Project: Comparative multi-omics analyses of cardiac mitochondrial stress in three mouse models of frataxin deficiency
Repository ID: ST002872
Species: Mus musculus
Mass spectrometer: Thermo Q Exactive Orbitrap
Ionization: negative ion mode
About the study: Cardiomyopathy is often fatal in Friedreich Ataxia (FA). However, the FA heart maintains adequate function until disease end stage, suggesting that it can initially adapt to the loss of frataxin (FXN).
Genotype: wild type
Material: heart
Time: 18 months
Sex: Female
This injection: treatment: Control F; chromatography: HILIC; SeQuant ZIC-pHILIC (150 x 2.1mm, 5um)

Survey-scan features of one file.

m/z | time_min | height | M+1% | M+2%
135.020 | 14.23 | 2.8e4 | - | -
239.962 | 14.23 | 2.5e4 | - | -
189.124 | 14.25 | 5.7e4 | - | -
164.957 | 14.25 | 2.7e4 | - | -
272.883 | 14.25 | 2.1e4 | - | -
157.025 | 14.25 | 1.7e4 | - | -
168.005 | 14.25 | 1.5e4 | - | -
154.018 | 14.27 | 2.7e4 | - | -
807.008 | 14.27 | 2.1e4 | - | -
119.025 | 14.27 | 2.0e4 | - | -
112.012 | 14.27 | 1.9e4 | - | -
156.001 | 14.27 | 1.6e4 | - | -
261.073 | 14.29 | 6.3e4 | - | -
388.993 | 14.29 | 5.4e4 | - | -
387.045 | 14.31 | 1.2e5 | - | -
395.088 | 14.31 | 4.1e4 | - | -
191.010 | 14.31 | 1.8e4 | - | -
119.039 | 14.31 | 1.7e4 | - | -
140.072 | 14.31 | 1.7e4 | - | -
247.057 | 14.34 | 1.2e5 | - | -
311.050 | 14.34 | 3.3e4 | - | -
229.046 | 14.34 | 3.0e4 | - | -
181.947 | 14.34 | 2.3e4 | - | -
409.027 | 14.34 | 1.9e4 | - | -
128.072 | 14.34 | 1.8e4 | - | -
132.982 | 14.36 | 2.2e4 | - | -
121.004 | 14.36 | 1.7e4 | - | -
238.981 | 14.36 | 1.7e4 | - | -
89.044 | 14.36 | 1.6e4 | - | -
173.009 | 14.36 | 1.5e4 | - | -
595.063 | 14.38 | 2.7e4 | - | -
299.006 | 14.38 | 2.0e4 | - | -
125.900 | 14.38 | 1.6e4 | - | -
205.071 | 14.38 | 1.5e4 | - | -
125.061 | 14.38 | 1.4e4 | - | -
546.075 | 14.40 | 6.3e4 | - | -
186.965 | 14.40 | 3.7e4 | - | -
132.995 | 14.40 | 2.9e4 | - | -
288.950 | 14.40 | 2.7e4 | - | -
175.061 | 14.40 | 1.7e4 | - | -
457.050 | 14.42 | 2.4e4 | - | -
351.057 | 14.42 | 2.0e4 | - | -
244.985 | 14.42 | 1.5e4 | - | -
210.972 | 14.44 | 5.4e4 | - | -
132.900 | 14.44 | 1.6e4 | - | -
171.041 | 14.44 | 1.6e4 | - | -
372.040 | 14.47 | 6.6e4 | 37 | -
304.982 | 14.47 | 3.7e4 | - | -
254.904 | 14.47 | 3.1e4 | - | -
208.937 | 14.47 | 2.8e4 | - | -
272.914 | 14.47 | 2.3e4 | - | -
191.046 | 14.47 | 1.6e4 | - | -
166.975 | 14.49 | 1.3e5 | - | -
744.083 | 14.49 | 9.6e4 | 26 | -
366.026 | 14.49 | 8.6e4 | - | -
282.953 | 14.49 | 4.5e4 | - | -
314.896 | 14.49 | 4.3e4 | - | -
197.885 | 14.49 | 2.2e4 | - | -
197.045 | 14.49 | 2.0e4 | - | -
213.150 | 14.49 | 1.6e4 | - | -
168.981 | 14.51 | 3.8e4 | - | -
176.926 | 14.51 | 3.7e4 | - | -
266.900 | 14.51 | 3.1e4 | - | -
182.509 | 14.51 | 2.8e4 | - | -
110.044 | 14.51 | 2.3e4 | - | -
89.044 | 14.51 | 1.9e4 | - | -
292.905 | 14.53 | 2.2e4 | - | -
320.977 | 14.53 | 1.8e4 | - | -
196.885 | 14.55 | 1.7e5 | - | -
302.966 | 14.55 | 1.2e5 | - | -
195.927 | 14.55 | 1.0e5 | - | -
178.963 | 14.55 | 5.4e4 | - | -
187.025 | 14.55 | 3.2e4 | - | -
254.949 | 14.55 | 3.1e4 | - | -
114.030 | 14.55 | 2.5e4 | - | -
197.057 | 14.55 | 2.4e4 | - | -
163.061 | 14.55 | 2.2e4 | - | -
119.024 | 14.55 | 2.0e4 | - | -
174.019 | 14.55 | 1.5e4 | - | -
433.983 | 14.57 | 6.5e4 | - | -
167.504 | 14.57 | 4.5e4 | - | -
288.987 | 14.57 | 4.4e4 | - | -
314.877 | 14.57 | 4.1e4 | - | -
154.026 | 14.57 | 3.8e4 | - | -
314.886 | 14.57 | 2.6e4 | - | -
163.051 | 14.57 | 2.5e4 | - | -
181.091 | 14.57 | 2.0e4 | - | -
338.012 | 14.57 | 2.0e4 | - | -
232.010 | 14.60 | 5.6e4 | - | -
336.858 | 14.60 | 5.2e4 | - | -
176.917 | 14.60 | 4.7e4 | - | -
259.839 | 14.60 | 3.3e4 | - | -
138.039 | 14.60 | 2.0e4 | - | -
114.936 | 14.62 | 6.8e4 | - | -
218.905 | 14.62 | 4.1e4 | - | -
150.001 | 14.62 | 3.2e4 | - | -
138.028 | 14.62 | 2.7e4 | - | -
238.891 | 14.62 | 2.5e4 | - | -
113.027 | 14.62 | 2.1e4 | - | -
128.040 | 14.62 | 1.9e4 | - | -
298.024 | 14.62 | 1.9e4 | - | -
117.024 | 14.62 | 1.6e4 | - | -
216.919 | 14.64 | 1.3e5 | - | -
336.868 | 14.64 | 4.5e4 | - | -
118.942 | 14.64 | 4.4e4 | - | -
238.901 | 14.64 | 3.3e4 | - | -
455.964 | 14.64 | 2.9e4 | - | -
187.015 | 14.64 | 1.9e4 | - | -
200.961 | 14.64 | 1.8e4 | - | -
312.894 | 14.64 | 1.7e4 | - | -
119.039 | 14.64 | 1.7e4 | - | -
174.937 | 14.66 | 1.5e5 | - | -
131.082 | 14.66 | 8.9e4 | - | -
604.070 | 14.66 | 5.3e4 | - | -
390.525 | 14.66 | 5.0e4 | - | -
97.959 | 14.66 | 3.2e4 | - | -
218.944 | 14.66 | 3.1e4 | - | -
252.915 | 14.66 | 2.0e4 | - | -
442.017 | 14.68 | 6.3e4 | - | -
200.945 | 14.68 | 4.0e4 | - | -
357.998 | 14.68 | 3.8e4 | - | -
231.087 | 14.68 | 1.6e4 | - | -
268.974 | 14.68 | 1.5e4 | - | -
336.878 | 14.71 | 3.2e4 | - | -
354.061 | 14.71 | 2.6e4 | - | -
270.925 | 14.71 | 2.4e4 | - | -
380.543 | 14.71 | 1.8e4 | - | -
128.040 | 14.71 | 1.8e4 | - | -
181.938 | 14.71 | 1.6e4 | - | -
254.982 | 14.73 | 1.2e5 | - | -
114.936 | 14.73 | 6.5e4 | - | -
195.906 | 14.73 | 3.2e4 | - | -
343.050 | 14.73 | 2.6e4 | - | -
274.872 | 14.73 | 2.3e4 | - | -
230.997 | 14.73 | 1.9e4 | - | -
159.114 | 14.75 | 1.3e5 | - | -
173.057 | 14.75 | 1.5e4 | - | -
177.032 | 14.77 | 3.3e4 | - | -
272.883 | 14.77 | 2.3e4 | - | -
98.974 | 14.77 | 1.5e4 | - | -
292.915 | 14.77 | 1.5e4 | - | -
205.071 | 14.77 | 1.4e4 | - | -
206.046 | 14.79 | 1.7e4 | - | -
195.066 | 14.79 | 1.5e4 | - | -
114.936 | 14.82 | 7.9e4 | - | -
336.887 | 14.82 | 2.7e4 | - | -
216.928 | 14.84 | 9.5e4 | - | -
191.010 | 14.84 | 4.8e4 | - | -
314.906 | 14.84 | 3.5e4 | - | -
185.057 | 14.84 | 1.5e4 | - | -
174.992 | 14.86 | 6.6e4 | - | -
298.931 | 14.86 | 3.2e4 | - | -
150.001 | 14.86 | 3.2e4 | - | -
192.958 | 14.86 | 2.1e4 | - | -
213.067 | 14.86 | 1.6e4 | - | -
137.940 | 14.88 | 2.0e4 | - | -
180.041 | 14.88 | 1.6e4 | - | -
254.959 | 14.90 | 5.4e4 | - | -
85.029 | 14.95 | 1.1e5 | - | -
158.127 | 14.95 | 2.5e4 | - | -
131.054 | 14.95 | 2.0e4 | - | -
332.948 | 14.95 | 1.7e4 | - | -
118.005 | 14.95 | 1.4e4 | - | -
310.978 | 14.97 | 9.1e4 | - | -
213.002 | 14.97 | 8.0e4 | - | -
152.046 | 14.97 | 4.2e4 | - | -
295.004 | 14.97 | 3.3e4 | - | -
312.955 | 14.97 | 3.1e4 | - | -
116.043 | 14.97 | 2.8e4 | - | -
165.056 | 14.97 | 2.6e4 | - | -
295.995 | 14.97 | 2.4e4 | - | -
121.004 | 14.97 | 1.8e4 | - | -
163.999 | 14.97 | 1.6e4 | - | -
125.900 | 14.97 | 1.4e4 | - | -
310.966 | 14.99 | 3.6e4 | - | -
273.022 | 14.99 | 2.7e4 | - | -
199.134 | 14.99 | 2.4e4 | - | -
176.046 | 14.99 | 2.1e4 | - | -
288.988 | 15.01 | 4.2e4 | - | -
405.028 | 15.01 | 3.5e4 | - | -
168.999 | 15.01 | 3.3e4 | - | -
290.172 | 15.01 | 1.8e4 | - | -
125.900 | 15.01 | 1.8e4 | - | -
326.943 | 15.01 | 1.5e4 | - | -
125.061 | 15.01 | 1.5e4 | - | -
202.987 | 15.03 | 6.8e4 | - | -
293.997 | 15.03 | 6.2e4 | - | -
135.031 | 15.03 | 5.6e4 | - | -
232.988 | 15.03 | 3.7e4 | - | -
203.023 | 15.03 | 3.6e4 | - | -
184.955 | 15.03 | 2.3e4 | - | -
290.945 | 15.03 | 2.2e4 | - | -
135.056 | 15.03 | 2.1e4 | - | -
408.956 | 15.03 | 1.9e4 | - | -
112.990 | 15.03 | 1.6e4 | - | -
217.016 | 15.05 | 6.7e4 | - | -
372.971 | 15.05 | 3.2e4 | - | -
177.048 | 15.05 | 3.1e4 | - | -
216.019 | 15.05 | 2.9e4 | - | -
144.992 | 15.05 | 2.1e4 | - | -
